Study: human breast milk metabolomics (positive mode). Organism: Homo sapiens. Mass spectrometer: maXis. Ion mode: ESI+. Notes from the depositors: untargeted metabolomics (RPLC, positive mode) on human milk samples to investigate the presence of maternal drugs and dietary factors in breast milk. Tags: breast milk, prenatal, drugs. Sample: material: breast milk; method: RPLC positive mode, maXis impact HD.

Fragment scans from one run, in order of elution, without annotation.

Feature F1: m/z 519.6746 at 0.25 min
++++ [over 50%] | 138.0583 279.0451
+++ [15 to 50%] | 159.0004 168.0696 186.0811 204.0918 261.0347 321.0562
++ [4 to 15%] | 126.0581 144.0683 171.0013 219.0241 237.0325 366.1474

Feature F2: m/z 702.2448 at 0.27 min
++++ [over 50%] | 362.1055
+++ [15 to 50%] | 353.0999 365.1140
++ [4 to 15%] | 163.0639 272.0723 281.0771 344.0935 363.1071
+ [up to 4%] | 191.0440 200.0495 263.0655 321.0569

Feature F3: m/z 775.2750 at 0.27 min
++++ [over 50%] | 362.1042 435.1349
+++ [15 to 50%] | 272.0703
++ [4 to 15%] | 200.0512 264.0749 281.0801 345.1039 353.0970 363.1051 436.1340 487.1049
+ [up to 4%] | 332.0789 344.0953 426.1317

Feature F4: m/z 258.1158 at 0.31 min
++++ [over 50%] | 104.1090 125.0023 184.0774
+++ [15 to 50%] | 86.0979 98.9864
++ [4 to 15%] | 166.0660 258.1147
+ [up to 4%] | 126.0049 143.0144 185.0788

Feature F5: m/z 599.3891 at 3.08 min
++++ [over 50%] | 102.0917 599.3884
+++ [15 to 50%] | 123.1174 128.1077 202.1080 216.1231 298.2017 299.2067 385.2703 416.2287
++ [4 to 15%] | 195.1170 217.1214 302.2031 386.2715

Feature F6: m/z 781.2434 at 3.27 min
++++ [over 50%] | 311.0799 353.0904 473.1342
+++ [15 to 50%] | 156.0773 312.0856 336.0702 474.1353 635.1859 781.2494
++ [4 to 15%] | 108.0455 300.0556 354.1020 636.1838 657.1700

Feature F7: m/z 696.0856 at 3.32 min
++++ [over 50%] | 202.1074 629.3170
+++ [15 to 50%] | 102.0537 129.1025 136.0766 147.1141 173.1293 201.1215 270.1480 310.1781 387.2020 472.2848 500.2828 540.2664

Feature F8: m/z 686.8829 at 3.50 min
++++ [over 50%] | 119.0816 183.1496 211.1445 230.1130
+++ [15 to 50%] | 141.0688 195.0757 252.1067 282.1832 365.2076 365.7079 415.2488 448.2298 519.2657 666.3654

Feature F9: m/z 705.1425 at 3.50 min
++++ [over 50%] | 229.1549
+++ [15 to 50%] | 227.0992
++ [4 to 15%] | 86.0952 129.1008 183.1510 209.0863 268.0931 382.2692 417.2930 443.1419 469.2852 490.3192 644.0164 702.2134

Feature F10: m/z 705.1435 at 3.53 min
++++ [over 50%] | 229.1554
+++ [15 to 50%] | 84.0428 129.0971 185.0902 226.1210 230.1595 431.2922 644.0148
++ [4 to 15%] | 226.1605 253.1436 434.2324 488.4199 562.6534 640.3895

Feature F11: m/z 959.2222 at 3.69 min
++++ [over 50%] | 286.1754
+++ [15 to 50%] | 183.1493 211.1438 287.1797
++ [4 to 15%] | 184.1541 189.1262 212.1523 258.1173 259.0891 284.1598 289.1874 385.2441 500.3087 858.3995

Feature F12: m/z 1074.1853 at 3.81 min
++++ [over 50%] | 286.1751
+++ [15 to 50%] | 183.1505 211.1462 287.1856 385.2485
++ [4 to 15%] | 183.0728 189.1224 212.1530 216.1423 244.0952 258.1079 286.2228 756.2939 896.0814
